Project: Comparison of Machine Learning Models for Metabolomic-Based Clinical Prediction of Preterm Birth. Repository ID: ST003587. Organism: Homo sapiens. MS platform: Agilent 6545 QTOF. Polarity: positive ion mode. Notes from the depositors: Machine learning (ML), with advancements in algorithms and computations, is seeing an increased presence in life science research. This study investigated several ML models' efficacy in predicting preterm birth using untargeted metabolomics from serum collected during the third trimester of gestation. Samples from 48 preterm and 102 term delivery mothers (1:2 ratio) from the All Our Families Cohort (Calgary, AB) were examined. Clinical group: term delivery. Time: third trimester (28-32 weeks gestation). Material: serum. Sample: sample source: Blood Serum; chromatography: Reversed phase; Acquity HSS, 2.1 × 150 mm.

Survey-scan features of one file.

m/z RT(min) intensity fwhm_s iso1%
351.151 3.35 1.8e3 6 16
222.111 3.35 1.1e3 10 -
228.124 3.35 1.5e3 5 -
247.048 3.36 2.9e3 4 -
191.029 3.36 1.7e3 4 -
167.996 3.36 1.5e3 4 -
254.099 3.36 1.2e3 8 -
169.047 3.36 1.1e3 4 -
109.064 3.36 9.4e2 4 -
367.148 3.37 3.6e3 6 18
432.209 3.37 2.5e3 4 20
145.086 3.37 1.7e3 3 -
267.131 3.37 1.4e3 4 -
183.101 3.37 1.4e3 4 -
104.518 3.37 8.5e2 5 -
242.070 3.37 7.6e2 4 -
506.245 3.37 2.0e3 9 -
334.172 3.37 1.9e3 3 -
260.148 3.37 1.7e3 6 -
133.075 3.37 1.3e3 4 -
464.234 3.37 1.2e3 5 28
237.073 3.37 1.2e3 5 -
243.182 3.38 4.6e3 4 31
184.097 3.38 2.8e3 3 -
485.357 3.38 1.5e3 3 -
163.034 3.38 1.3e3 3 -
101.059 3.38 7.5e2 4 -
241.068 3.38 3.4e3 5 -
367.182 3.38 2.3e3 4 18
202.107 3.38 1.9e3 3 -
395.177 3.38 1.9e3 5 -
425.188 3.38 1.3e3 3 -
170.081 3.38 1.2e3 3 -
179.067 3.38 9.3e2 22 -
202.047 3.38 8.1e2 5 -
219.073 3.38 7.8e2 4 -
254.138 3.39 1.2e3 12 -
189.123 3.39 1.1e3 3 -
316.162 3.39 8.9e2 6 -
321.142 3.40 2.6e3 3 15
120.080 3.40 1.6e3 4 -
299.158 3.40 1.3e3 4 -
249.156 3.40 1.1e3 4 -
293.146 3.40 5.0e3 6 13
233.089 3.40 1.4e3 3 -
194.079 3.40 1.1e3 6 -
139.051 3.41 4.4e3 3 -
201.109 3.41 3.5e3 6 -
323.100 3.41 2.7e3 3 17
188.090 3.41 7.9e2 1 -
256.175 3.41 3.2e3 3 12
223.143 3.41 1.4e3 4 -
277.104 3.41 1.1e3 1 -
73.064 3.42 1.5e3 3 -
219.054 3.43 2.7e3 3 -
144.101 3.43 2.0e3 6 -
87.028 3.43 1.6e3 3 -
89.059 3.43 1.3e3 4 -
145.017 3.43 9.8e2 3 -
133.051 3.43 8.7e2 3 -
107.541 3.43 8.2e2 4 -
166.084 3.43 4.7e3 4 8
111.043 3.43 2.5e3 4 -
569.290 3.43 1.1e3 3 30
126.091 3.43 7.7e2 4 -
167.002 3.44 2.5e3 4 -
172.133 3.44 1.4e3 3 -
115.075 3.44 9.9e2 4 -
271.078 3.44 8.1e2 8 -
117.102 3.45 3.9e3 3 -
241.154 3.45 1.3e3 4 -
221.169 3.45 1.3e3 4 31
152.081 3.45 1.2e3 4 -
180.063 3.45 1.1e3 7 -
693.365 3.45 9.8e2 3 31
295.157 3.45 9.2e2 4 32
462.219 3.45 8.2e2 10 -
542.293 3.46 5.3e3 3 -
200.127 3.46 3.2e3 3 -
478.250 3.46 3.2e3 4 25
257.098 3.46 2.9e3 10 -
195.063 3.46 2.1e3 4 -
135.055 3.46 1.0e3 4 -
390.198 3.46 4.9e3 4 19
409.187 3.46 2.7e3 3 27
91.054 3.46 1.4e3 4 -
373.191 3.46 1.2e3 17 -
228.085 3.46 9.9e2 4 -
143.072 3.47 3.6e3 4 -
394.232 3.47 3.5e3 9 21
130.064 3.47 3.3e3 4 11
117.057 3.47 2.7e3 3 -
379.182 3.47 2.6e3 4 21
249.060 3.47 2.5e3 4 -
302.146 3.47 2.2e3 3 -
115.054 3.47 1.9e3 3 -
142.065 3.47 1.8e3 4 -
160.075 3.47 1.5e3 4 -
297.091 3.47 1.2e3 3 -
289.048 3.47 1.1e3 4 -
420.208 3.47 7.7e2 6 -
270.097 3.48 1.7e3 5 -
492.229 3.48 7.5e2 3 -
372.188 3.48 5.8e3 16 -
431.225 3.48 4.7e3 3 -
266.099 3.48 1.8e3 3 -
596.312 3.48 7.6e2 3 -
301.124 3.49 2.4e3 5 -
515.281 3.49 2.1e3 3 21
238.106 3.49 1.7e3 11 -
346.178 3.49 1.6e3 6 -
152.071 3.49 9.2e2 5 -
200.089 3.50 5.1e3 4 9
464.235 3.50 2.4e3 3 17
114.091 3.50 1.4e3 6 -
212.090 3.50 8.1e2 14 -
289.124 3.50 4.5e3 4 13
178.133 3.50 3.4e3 5 12
299.112 3.51 9.7e2 4 -
172.052 3.52 2.9e3 3 13
178.084 3.52 1.9e3 16 -
262.104 3.52 1.7e3 4 -
197.128 3.52 1.2e3 9 -
209.137 3.52 9.8e2 3 -
237.159 3.53 1.6e3 4 -
315.140 3.53 1.1e3 12 -
153.091 3.53 9.9e2 5 -
233.062 3.53 3.8e3 3 8
281.112 3.53 2.4e3 3 -
168.064 3.53 1.0e3 5 -
217.099 3.54 4.9e3 3 13
189.123 3.54 2.0e3 3 -
445.240 3.54 5.1e3 7 21
199.156 3.54 1.3e3 3 22
177.050 3.54 1.2e3 5 -
115.075 3.54 1.2e3 5 -
257.045 3.54 1.1e3 5 -
255.083 3.54 1.1e3 7 -
102.091 3.54 1.1e3 3 -
253.154 3.54 8.2e2 4 -
173.107 3.54 8.0e2 3 -
167.068 3.55 1.2e3 5 -
506.245 3.55 5.3e3 8 21
337.172 3.55 1.7e3 5 -
404.214 3.56 4.0e3 7 19
273.130 3.56 1.0e3 4 -
410.226 3.56 1.9e3 6 -
291.134 3.56 1.4e3 5 -
556.308 3.56 8.6e2 9 -
693.366 3.56 8.6e2 4 -
432.209 3.57 4.7e3 5 20
448.240 3.57 1.8e3 6 28
575.302 3.57 8.5e2 4 -
305.096 3.57 6.0e3 2 10
153.052 3.57 5.6e3 3 7
105.525 3.57 4.7e3 4 -
113.059 3.57 4.6e3 4 9
327.078 3.57 4.5e3 2 11
319.162 3.57 4.1e3 9 17
150.043 3.57 2.9e3 2 -
131.036 3.57 2.7e3 4 -
261.064 3.57 2.0e3 4 -
210.043 3.57 1.5e3 3 -
171.062 3.57 1.3e3 4 -
97.991 3.57 1.1e3 5 -
193.045 3.57 1.1e3 4 -
95.049 3.57 9.2e2 5 -
215.022 3.57 9.1e2 4 -
240.158 3.57 8.5e2 4 -
85.012 3.57 8.4e2 4 -
195.149 3.57 8.3e2 4 -
189.013 3.57 8.0e2 5 -
299.145 3.58 3.7e3 4 17
126.091 3.58 2.9e3 3 -
96.520 3.58 1.8e3 4 -
582.298 3.58 1.7e3 3 26
299.079 3.58 1.4e3 2 -
56.964 3.58 8.2e2 4 -
543.289 3.59 3.0e3 3 -
103.590 3.59 1.8e3 3 -
226.016 3.59 1.4e3 4 -
56.049 3.59 1.2e3 3 -
545.292 3.59 3.2e3 5 24
148.112 3.59 3.0e3 3 9
165.138 3.59 2.0e3 3 -
298.125 3.59 7.6e2 4 -
345.150 3.60 4.4e3 6 15
418.227 3.60 3.0e3 10 20
200.127 3.60 2.0e3 3 -
259.114 3.60 1.8e3 4 -
243.119 3.60 2.2e3 5 -
275.135 3.60 1.4e3 11 -
180.063 3.60 8.7e2 5 -
235.062 3.60 7.7e2 6 -
158.117 3.61 3.9e3 3 12
617.313 3.61 2.1e3 5 -
154.084 3.61 1.3e3 3 -
159.065 3.61 1.3e3 3 -
132.102 3.61 1.2e3 4 -
109.041 3.61 9.9e2 4 -
180.099 3.61 1.7e3 6 -
263.079 3.61 1.6e3 5 -
200.096 3.61 7.9e2 3 -
112.112 3.61 7.6e2 4 -
303.140 3.62 3.7e3 5 -
208.094 3.62 1.9e3 3 -
194.081 3.62 1.2e3 12 -
242.138 3.62 8.2e2 8 -
216.123 3.62 7.5e2 2 -
259.078 3.62 2.1e3 3 -
168.099 3.62 1.5e3 4 -
515.281 3.62 8.5e2 3 -
316.211 3.62 8.3e2 3 -
189.123 3.63 2.3e3 3 -
141.091 3.64 9.9e2 3 -
467.175 3.65 7.6e2 3 -
437.224 3.65 7.6e2 4 -
245.099 3.66 5.2e3 8 -
208.133 3.66 2.8e3 4 -
76.523 3.66 1.7e3 4 -
214.015 3.66 9.2e2 3 -
122.546 3.66 7.9e2 7 -
117.549 3.67 3.1e3 5 -
96.080 3.67 2.1e3 3 -
153.578 3.67 2.0e3 3 -
311.126 3.67 1.8e3 3 26
171.099 3.67 1.3e3 4 -
106.041 3.67 7.6e2 5 -
102.091 3.67 5.3e3 5 -
133.065 3.67 2.3e3 2 -
124.006 3.67 1.3e3 4 -
125.535 3.67 1.2e3 4 -
239.070 3.67 9.5e2 3 -
97.537 3.67 9.4e2 4 -
282.099 3.67 9.2e2 3 -
189.607 3.67 8.3e2 2 -
234.109 3.68 2.0e3 3 -
300.133 3.69 2.9e3 8 -
413.214 3.69 2.3e3 6 -
172.097 3.69 1.1e3 3 -
255.170 3.70 5.4e3 3 15
158.096 3.70 2.2e3 6 14
184.097 3.70 2.1e3 4 -
531.312 3.70 1.2e3 2 -
344.156 3.70 1.4e3 3 -
287.159 3.71 1.2e3 6 -
213.109 3.71 5.0e3 5 12
300.201 3.71 4.1e3 3 11
283.174 3.71 2.9e3 3 -
161.065 3.71 2.4e3 4 15
255.085 3.71 1.1e3 8 -
367.126 3.71 8.7e2 3 -
209.137 3.72 2.8e3 3 -
238.104 3.72 2.1e3 4 -
200.165 3.72 1.2e3 3 -
137.559 3.72 7.6e2 3 -
163.073 3.73 2.0e3 4 -
131.049 3.73 1.9e3 3 -
110.536 3.73 9.8e2 4 -
297.130 3.73 9.3e2 6 -
142.054 3.73 8.9e2 2 -
81.520 3.73 8.6e2 17 -
225.042 3.74 2.9e3 3 -
81.017 3.74 2.5e3 3 -
122.046 3.74 2.3e3 4 -
335.157 3.74 1.3e3 4 -
102.032 3.74 1.2e3 3 -
130.029 3.74 9.9e2 3 -
240.120 3.74 3.3e3 4 -
207.062 3.74 2.8e3 7 10
249.070 3.74 1.5e3 6 -
273.130 3.74 1.1e3 9 -
169.086 3.75 1.8e3 4 -
200.089 3.75 1.5e3 4 -
187.096 3.75 1.3e3 8 -
151.078 3.75 1.1e3 2 -
133.538 3.75 8.7e2 8 -
193.094 3.75 4.2e3 3 10
653.361 3.75 3.0e3 3 33
365.176 3.75 1.0e3 8 -
252.132 3.76 1.0e3 3 -
352.222 3.76 9.9e2 3 -
151.081 3.76 9.4e2 3 -
129.102 3.77 3.4e3 4 -
330.177 3.77 3.3e3 3 18
159.112 3.77 2.6e3 3 12
154.086 3.77 7.7e2 4 -
239.138 3.77 2.0e3 4 23
140.107 3.77 7.9e2 4 -
211.143 3.78 8.1e2 4 -
359.166 3.78 2.5e3 4 18
446.225 3.78 8.7e2 16 -
155.106 3.79 2.5e3 3 -
343.030 3.79 2.0e3 3 -
190.083 3.80 2.4e3 4 -
171.112 3.80 4.7e3 3 10
239.088 3.80 3.3e3 8 -
125.107 3.80 1.9e3 3 -
617.313 3.80 1.8e3 8 32
388.183 3.80 8.9e2 5 -
193.084 3.81 3.7e3 5 -
144.101 3.81 2.6e3 4 -
432.209 3.81 1.0e3 3 -
556.308 3.81 1.6e3 8 -
283.114 3.81 1.5e3 11 -
501.266 3.81 1.2e3 18 35
102.091 3.82 3.3e3 4 -
178.083 3.82 3.3e3 4 -
344.156 3.82 9.4e2 3 -
271.114 3.82 3.9e3 5 -
156.102 3.82 9.4e2 10 -
197.128 3.83 1.2e3 3 -
590.322 3.83 9.6e2 19 -
295.129 3.83 1.6e3 4 -
139.075 3.83 1.4e3 6 -
243.119 3.84 6.0e3 9 -
243.083 3.84 3.2e3 6 -
111.080 3.84 1.0e3 6 -
146.058 3.84 9.6e2 5 -
142.976 3.84 9.1e2 56 -
245.135 3.85 1.5e3 3 -
291.130 3.85 1.2e3 4 -
97.065 3.85 1.1e3 7 -
361.172 3.85 9.0e2 3 -
188.070 3.85 4.7e3 3 15
505.300 3.85 2.0e3 12 30
152.107 3.85 1.2e3 4 -
294.132 3.86 1.8e3 6 -
122.054 3.86 1.2e3 8 -
490.250 3.86 1.2e3 4 30
123.092 3.86 9.4e2 5 -
360.187 3.86 8.0e2 11 -
307.128 3.86 3.9e3 7 -
300.148 3.86 1.6e3 6 -
543.277 3.86 1.6e3 19 30
154.122 3.86 8.5e2 3 -
483.256 3.87 3.6e3 16 24
285.129 3.87 2.1e3 6 -
185.115 3.87 2.0e3 3 -
152.068 3.87 8.3e2 3 -
215.088 3.87 4.6e3 3 9
168.018 3.87 1.4e3 3 -
524.282 3.87 1.3e3 3 37
389.177 3.87 9.0e2 6 -
202.180 3.88 1.5e3 3 -
101.950 3.88 1.2e3 69 -
195.099 3.88 5.2e3 4 -
195.062 3.88 2.0e3 8 -
138.091 3.89 2.0e3 4 -
529.292 3.89 1.7e3 19 -
257.135 3.89 1.4e3 10 -
285.092 3.89 8.6e2 5 -
253.154 3.90 5.4e3 4 14
196.094 3.90 3.5e3 4 -
171.065 3.90 2.3e3 5 -
250.083 3.90 1.0e3 5 -
215.027 3.90 8.2e2 6 -
193.046 3.90 5.0e3 5 10
236.115 3.90 1.8e3 6 -
191.044 3.90 1.2e3 3 -
308.109 3.90 1.0e3 3 -
310.127 3.90 7.7e2 5 -
258.206 3.91 2.3e3 3 -
256.024 3.91 1.1e3 4 -
233.126 3.91 5.2e3 3 -
359.166 3.91 2.7e3 7 -
240.158 3.91 1.2e3 3 -
194.080 3.91 1.0e3 10 -
199.057 3.92 3.7e3 4 -
330.177 3.92 2.3e3 4 -
144.101 3.92 4.5e3 4 7
404.214 3.92 3.7e3 8 18
179.127 3.92 2.8e3 3 -
208.094 3.92 1.5e3 4 -
125.107 3.93 2.0e3 3 -
88.039 3.93 1.4e3 3 -
123.092 3.93 9.5e2 47 -
224.090 3.93 1.9e3 2 -
147.041 3.93 1.6e3 2 -
125.541 3.93 1.1e3 6 -
289.124 3.94 4.2e3 4 13
125.059 3.94 4.1e3 3 11
190.083 3.94 2.8e3 3 -
191.029 3.94 1.6e3 4 -
521.294 3.94 1.1e3 10 -
445.230 3.94 1.0e3 5 -
280.121 3.94 7.9e2 9 -
194.117 3.94 2.8e3 4 16
101.020 3.95 5.9e3 4 -
344.226 3.95 4.8e3 3 16
327.200 3.95 1.6e3 3 -
124.075 3.95 1.5e3 5 -
241.068 3.95 8.3e2 6 -
142.122 3.95 8.3e2 3 -
144.042 3.95 7.9e2 4 -
105.033 3.96 4.5e3 4 7
206.012 3.96 2.9e3 4 -
80.507 3.96 2.4e3 3 -
255.170 3.96 2.2e3 3 19
303.132 3.96 1.9e3 3 20
